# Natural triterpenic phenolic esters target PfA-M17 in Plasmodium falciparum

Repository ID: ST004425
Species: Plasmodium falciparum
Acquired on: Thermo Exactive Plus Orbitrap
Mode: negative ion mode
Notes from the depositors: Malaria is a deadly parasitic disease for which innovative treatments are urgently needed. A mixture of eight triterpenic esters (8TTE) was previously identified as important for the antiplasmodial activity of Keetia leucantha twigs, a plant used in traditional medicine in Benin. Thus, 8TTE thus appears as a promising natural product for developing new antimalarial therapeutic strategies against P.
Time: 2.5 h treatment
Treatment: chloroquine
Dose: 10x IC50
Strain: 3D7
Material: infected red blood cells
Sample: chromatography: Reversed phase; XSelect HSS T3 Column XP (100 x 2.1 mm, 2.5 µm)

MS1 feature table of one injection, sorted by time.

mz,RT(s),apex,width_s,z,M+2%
465.356,832,3.5e5,13,-,-
366.981,832,8.8e5,7,1,-
350.904,833,4.0e5,7,-,-
174.626,833,3.7e5,4,-,-
131.071,833,3.0e6,6,-,-
403.830,834,1.2e6,35,-,-
268.227,834,3.4e5,7,1,-
159.065,834,1.8e6,3,-,-
136.076,834,1.0e6,10,1,-
218.138,835,3.5e6,2,-,-
154.998,835,5.5e5,6,-,-
204.998,835,3.4e5,7,-,-
234.133,835,4.0e5,56,-,-
159.065,836,2.0e6,3,1,-
155.070,837,2.2e6,3,-,-
724.827,837,3.9e5,46,-,-
218.138,837,3.5e6,2,-,-
272.923,837,2.5e6,2,-,-
196.937,837,1.0e6,2,-,-
350.909,838,7.4e5,5,-,-
174.113,838,4.2e5,57,-,-
174.946,838,3.6e5,6,-,-
176.959,838,2.9e6,5,-,-
111.008,838,2.4e6,7,1,-
154.998,838,1.6e6,6,1,-
159.065,838,1.5e6,6,-,-
205.034,838,1.4e6,7,1,-
348.971,838,8.7e5,6,-,-
111.081,839,1.4e6,3,-,-
347.024,839,4.0e5,5,1,-
115.039,839,7.5e5,9,-,-
200.952,841,1.0e6,32,-,-
270.975,841,7.6e5,5,-,-
174.959,841,2.9e6,10,-,-
194.926,841,2.0e6,5,-,-
448.886,841,9.9e5,6,-,-
191.023,841,4.2e5,6,-,-
175.021,841,4.0e5,2,-,-
203.055,842,7.8e5,6,1,-
174.972,842,6.7e5,3,-,-
145.086,843,2.3e6,4,-,-
129.091,843,3.9e5,7,-,-
141.055,843,1.9e6,7,1,-
174.960,843,1.3e6,17,-,-
202.107,843,6.8e5,10,1,-
175.019,843,5.3e5,7,-,-
350.910,843,3.7e5,4,-,-
347.169,844,1.6e6,6,1,-
246.060,844,6.6e5,5,1,-
418.242,844,3.7e5,9,1,-
174.893,845,4.9e5,5,-,-
171.066,845,3.1e6,2,-,-
176.959,845,2.1e6,15,-,-
298.068,846,5.0e5,6,-,-
218.138,846,3.8e6,13,1,-
288.216,846,9.8e5,19,-,-
174.972,846,7.0e5,3,-,-
406.242,846,6.6e5,9,-,-
174.939,846,4.5e5,3,-,-
131.071,847,3.5e6,10,1,-
158.118,849,2.4e6,53,1,-
200.985,849,6.6e5,6,-,-
156.066,849,3.8e5,6,-,-
260.149,850,1.5e6,30,1,-
268.190,850,1.4e6,11,1,-
230.175,850,1.1e6,53,-,-
246.170,850,1.0e6,56,-,-
189.076,850,7.0e5,11,1,-
256.190,850,3.3e5,17,-,-
200.128,851,8.0e5,13,1,-
256.958,851,4.2e5,59,-,-
196.937,851,1.4e6,52,-,-
235.117,851,5.1e5,58,-,-
200.164,852,5.2e5,60,-,-
244.190,854,5.3e5,54,-,-
276.987,854,3.5e5,5,-,-
161.081,854,3.3e6,9,1,-
232.118,854,4.9e5,59,-,-
219.086,854,3.7e5,27,-,-
163.039,855,4.4e5,11,-,-
272.222,856,1.1e6,9,1,-
245.138,856,3.7e5,34,-,-
426.020,856,3.4e5,6,-,-
332.206,857,4.6e5,49,-,-
174.961,857,4.3e5,5,-,-
142.086,857,3.6e5,36,-,-
304.175,857,2.5e6,13,1,-
174.952,857,1.3e6,7,-,-
203.091,857,5.4e5,17,-,-
155.067,858,7.9e5,3,-,-
143.034,858,2.3e6,2,-,-
174.959,858,1.2e6,7,-,-
378.248,858,5.9e5,8,1,-
319.174,858,4.4e5,7,-,-
219.086,858,3.5e5,3,-,-
157.086,859,3.1e6,8,1,-
155.067,859,1.1e6,2,-,-
501.425,859,7.2e5,7,1,-
400.232,859,5.5e5,9,-,-
390.248,859,3.9e5,7,-,-
291.180,859,3.9e5,6,-,-
217.088,860,6.3e5,7,-,-
157.074,860,6.2e5,8,-,-
331.175,860,4.1e5,9,-,-
182.987,861,2.3e6,5,-,-
314.196,861,5.3e5,9,1,-
388.232,861,1.1e6,18,1,-
329.159,861,5.9e5,8,1,-
215.175,861,4.2e5,36,1,-
355.331,862,1.7e6,13,1,-
511.409,862,1.4e6,7,1,-
443.383,862,8.6e5,13,1,-
455.310,862,3.7e5,7,-,-
384.237,862,4.4e5,13,1,-
393.305,863,3.2e5,13,-,-
391.308,864,1.1e6,14,-,-
339.065,864,5.3e5,12,-,-
212.128,865,6.9e5,23,1,-
156.102,866,3.8e6,5,-,-
155.074,866,4.3e5,12,-,-
272.149,866,3.1e5,56,-,-
158.081,866,4.0e5,13,-,-
156.074,867,2.7e6,3,-,-
163.039,867,6.5e5,6,-,-
298.201,867,5.2e5,11,1,-
196.975,867,5.2e5,5,-,-
251.175,867,4.3e5,7,1,-
360.257,867,3.7e5,24,-,-
275.160,867,3.6e5,10,-,-
174.959,868,9.6e5,5,-,-
211.096,868,5.8e5,7,-,-
157.050,868,5.8e5,7,-,-
329.279,868,1.0e6,27,-,-
243.008,868,6.2e5,20,-,-
344.242,868,3.1e5,43,-,-
299.232,869,7.9e5,29,-,-
219.086,869,4.4e5,30,-,-
305.043,869,4.3e5,5,-,-
387.285,869,3.9e5,25,-,-
345.238,869,3.8e5,34,-,-
233.102,869,2.3e6,61,1,-
359.253,869,1.9e6,25,-,-
170.118,869,1.1e6,49,-,-
335.209,869,3.2e5,15,-,-
289.212,870,3.2e5,59,-,-
174.952,870,7.1e5,6,-,-
112.985,870,6.1e5,25,-,-
276.197,870,4.4e5,43,-,-
292.175,871,1.1e6,17,1,-
369.274,871,3.4e5,17,-,-
205.070,873,3.8e5,6,-,-
202.144,873,3.5e5,28,-,-
268.131,874,1.4e6,17,1,33
320.206,874,5.3e5,16,1,-
261.133,875,5.8e5,47,-,-
144.102,875,4.8e5,19,-,-
129.055,876,2.8e6,6,1,-
127.076,876,1.7e6,26,1,-
256.227,876,6.7e5,9,-,-
341.243,876,7.3e5,48,-,-
343.258,876,3.8e5,51,-,-
383.290,876,3.7e5,10,1,-
228.123,876,3.7e5,12,-,-
284.149,876,3.6e5,7,-,-
154.087,876,3.1e5,22,-,-
355.258,877,3.5e6,9,1,3
174.952,877,9.0e5,5,-,-
316.247,877,4.1e5,9,1,-
208.133,878,2.6e6,9,1,-
258.206,879,5.2e5,39,1,-
169.047,880,9.2e5,47,1,-
275.149,880,4.4e5,68,1,-
302.159,880,3.9e5,13,1,-
216.123,880,3.6e5,17,-,-
244.154,881,1.9e6,37,1,-
243.170,881,5.6e5,14,1,-
300.216,881,4.7e5,13,1,-
301.248,881,3.4e5,15,-,-
159.102,882,2.6e6,5,-,-
174.959,882,5.8e5,7,-,-
187.060,883,7.9e5,6,-,-
280.131,883,6.5e5,20,1,-
354.190,883,4.0e5,6,1,-
401.336,884,1.1e6,20,-,-
242.139,884,6.5e5,11,1,-
300.180,884,6.0e5,25,-,-
350.196,884,3.9e5,6,1,-
188.092,885,3.8e5,6,-,-
141.016,886,2.2e6,55,-,-
305.043,887,1.1e6,6,1,-
230.138,887,1.0e6,6,1,-
286.237,889,3.5e6,8,1,-
143.071,889,2.5e6,9,1,-
159.115,889,5.6e5,3,-,-
159.046,889,4.6e5,6,-,-
159.156,889,4.5e5,8,-,-
335.206,889,4.4e5,6,1,-
203.108,890,1.2e6,8,1,30
343.097,890,7.6e5,7,1,-
404.263,890,6.0e5,7,1,-
344.223,890,3.6e5,7,-,-
282.206,891,3.6e6,9,1,-
159.098,891,3.3e6,4,-,-
392.263,891,2.1e6,8,1,-
159.105,891,2.1e6,2,-,-
161.106,891,1.3e6,7,1,-
241.104,891,9.7e5,7,1,-
333.190,891,8.5e5,8,1,-
327.197,891,7.8e5,5,1,-
159.106,891,7.6e5,5,-,-
221.119,891,5.6e5,6,-,-
265.126,891,3.4e5,7,-,-
358.222,891,5.1e5,9,1,-
159.157,891,4.5e5,7,-,-
357.047,891,4.4e5,7,-,-
202.112,891,3.1e5,8,-,-
317.195,892,7.2e5,6,1,13
159.116,892,4.2e5,4,-,-
315.179,892,1.3e6,5,1,-
186.076,892,4.1e5,7,-,-
331.175,892,3.3e5,7,-,-
156.074,893,3.0e6,7,1,-
159.116,893,4.7e5,2,-,-
159.107,893,3.8e5,6,-,-
113.097,893,3.2e5,8,-,-
284.222,893,1.6e6,14,1,-
139.076,893,1.1e6,11,1,-
165.018,894,2.2e6,2,-,-
386.253,894,1.7e6,7,1,-
384.237,894,1.7e6,6,1,-
388.232,894,6.3e5,7,1,-
390.248,895,4.5e5,9,1,-
331.259,895,5.5e5,9,1,-
225.160,895,4.3e5,10,1,-
316.211,896,2.6e6,10,1,-
198.112,896,9.1e5,27,-,-
224.128,896,4.8e5,10,-,-
157.089,896,4.0e5,6,-,-
192.138,896,3.6e5,24,-,-
157.105,896,6.5e5,10,-,-
214.180,897,3.2e6,5,-,-
156.945,897,2.9e6,2,-,-
242.211,897,1.2e6,9,1,-
264.136,897,1.5e6,10,1,31
286.165,897,1.0e6,7,1,22
174.959,897,5.3e5,7,-,-
226.144,898,2.4e6,7,1,-
273.181,898,3.3e5,22,-,-
144.102,899,5.0e5,19,-,-
204.123,899,3.2e5,13,-,-
187.096,899,2.4e6,17,-,-
143.107,899,6.4e5,16,1,-
243.170,899,5.3e5,33,-,-
285.253,899,4.7e5,8,1,-
345.274,900,2.8e6,8,1,-
144.066,900,1.4e6,2,-,-
174.952,900,6.2e5,8,-,-
374.253,901,6.5e5,6,1,-
247.117,903,6.8e5,7,1,-
402.248,903,1.5e6,8,1,-
406.242,903,7.3e5,8,1,-
146.089,904,2.5e6,6,1,-
143.071,904,2.0e6,6,-,-
347.169,904,1.7e6,5,1,-
319.174,904,6.9e5,5,1,-
371.026,904,4.4e5,5,-,-
372.201,904,3.4e5,8,1,-
174.951,904,3.3e5,2,-,-
418.243,904,3.2e5,10,1,-
188.092,906,2.1e6,2,-,-
225.112,906,2.0e6,6,1,-
181.122,906,3.3e5,7,-,-
191.019,906,2.2e6,3,-,-
258.206,906,9.8e5,10,1,-
175.096,907,1.5e6,2,-,-
170.082,907,9.4e5,2,-,-
272.222,907,3.6e5,14,1,-
188.092,908,3.3e6,5,1,-
191.019,908,2.2e6,3,-,-
217.070,908,2.6e6,2,-,-
214.180,908,2.3e6,3,-,-
201.076,908,3.1e5,7,-,-
217.070,911,3.6e6,3,1,1
156.945,911,3.4e6,31,-,-
128.107,911,5.4e5,6,1,-
191.019,911,2.2e6,20,-,-
202.107,911,1.2e6,7,1,-
189.076,911,9.0e5,6,1,-
287.196,911,4.0e5,9,1,-
394.882,911,3.1e5,30,-,-
214.180,912,2.5e6,8,-,-
142.087,912,6.8e5,9,-,-
159.065,913,3.2e6,6,1,-
274.165,913,2.1e6,5,-,-
284.185,914,3.2e5,6,1,-
137.024,914,2.1e6,2,-,-
142.123,914,1.1e6,13,1,-
256.227,914,8.9e5,12,1,-
302.232,915,9.1e5,8,1,-
284.222,915,3.5e6,7,1,1
481.975,915,3.5e5,6,-,-
328.248,916,2.5e6,11,1,-
169.086,916,6.5e5,6,1,-
154.123,917,1.3e6,2,-,-
300.216,917,9.9e5,6,1,-
274.165,917,3.1e6,17,1,-
172.097,917,1.4e6,15,1,-
174.959,917,3.8e5,4,-,-
247.117,917,3.4e5,7,-,-
203.091,918,5.6e5,15,1,-
268.190,918,3.7e5,10,1,-
345.238,920,1.1e6,17,1,-
300.180,920,7.5e5,15,1,-
137.060,920,4.4e5,10,-,-
303.191,920,2.2e6,12,1,-
182.117,921,6.7e5,9,1,-
230.138,921,6.2e5,12,-,-
266.115,921,4.6e5,7,-,-
264.950,921,1.8e6,2,-,-
290.159,921,1.0e6,8,1,-
375.248,922,4.1e5,7,-,-
372.237,922,3.6e5,8,1,-
286.164,922,1.4e6,13,1,-
162.981,922,6.4e5,6,-,-
174.959,922,3.5e5,6,-,-
226.144,923,3.7e6,12,1,-
390.248,923,2.4e6,6,1,-
185.081,924,3.2e6,5,1,-
214.180,924,2.2e6,2,-,-
440.914,924,4.9e5,5,-,-
145.086,924,2.7e6,7,-,-
156.102,924,2.6e6,3,-,-
432.258,924,5.6e5,6,1,-
491.331,924,5.5e5,6,1,-
174.113,925,2.0e6,3,-,-
334.222,925,3.9e5,11,1,-
306.191,925,2.6e6,11,1,-
482.959,925,1.1e6,5,1,-
420.258,925,1.0e6,14,1,-
302.196,925,3.5e5,26,1,-
214.180,926,2.2e6,6,-,-
168.102,926,4.8e5,10,1,-
212.092,927,3.1e5,6,-,-
158.118,927,3.0e6,6,1,-
406.279,927,6.2e5,13,1,-
138.092,928,3.4e5,9,-,-
248.174,928,3.2e5,10,-,-
174.959,928,3.2e5,2,-,-
246.176,929,5.2e5,8,-,-
208.133,929,7.8e5,5,1,-
184.097,929,5.0e5,5,-,-
283.238,929,4.1e5,14,1,-
289.164,930,2.0e6,10,1,-
186.112,930,1.8e6,6,1,-
141.091,930,9.9e5,10,-,-
195.149,930,7.9e5,5,-,-
258.169,930,4.7e5,8,1,-
314.196,930,4.3e5,19,1,-
285.253,930,4.0e5,25,1,-
258.133,930,4.0e5,8,1,-
418.243,930,3.1e5,6,1,-
397.305,931,3.2e5,19,-,-
681.949,932,3.6e5,5,-,-
300.253,934,1.3e6,9,1,-
411.393,934,7.3e5,9,1,4
357.274,934,5.1e5,17,1,-
318.190,934,3.3e5,26,1,-
386.253,937,4.9e5,7,1,-
288.144,937,4.6e5,8,1,-
404.263,938,2.3e6,8,1,2
513.424,938,3.2e5,7,1,-
533.414,939,5.8e5,12,1,6
298.237,940,2.9e6,9,1,1
391.308,940,5.3e5,17,1,32
392.263,940,4.0e5,28,-,-
415.352,941,2.7e6,16,1,3
355.331,942,7.0e5,17,1,-
545.415,942,6.3e5,8,1,5
329.243,942,6.0e5,14,1,-
416.263,942,3.2e5,7,1,-
401.336,943,7.6e5,25,1,-
343.259,943,6.0e5,14,-,-
258.133,943,4.5e5,7,1,-
256.227,944,2.5e6,7,1,1
332.206,948,5.3e5,10,1,-
272.222,950,1.4e6,7,1,-
260.185,955,3.6e5,15,1,-
270.206,957,2.9e6,9,1,1
356.206,957,5.8e5,9,1,-
300.216,958,1.2e6,9,1,-
296.185,958,5.3e5,10,1,-
399.321,958,7.4e5,12,1,-
268.227,959,1.5e6,7,1,-
254.211,960,1.3e6,7,1,-
273.181,968,9.8e5,7,1,3
397.305,969,2.2e6,7,1,3
272.149,971,3.2e5,11,1,-
319.211,972,1.6e6,5,1,-
432.258,972,9.4e5,6,1,3
388.269,972,4.4e5,13,1,-
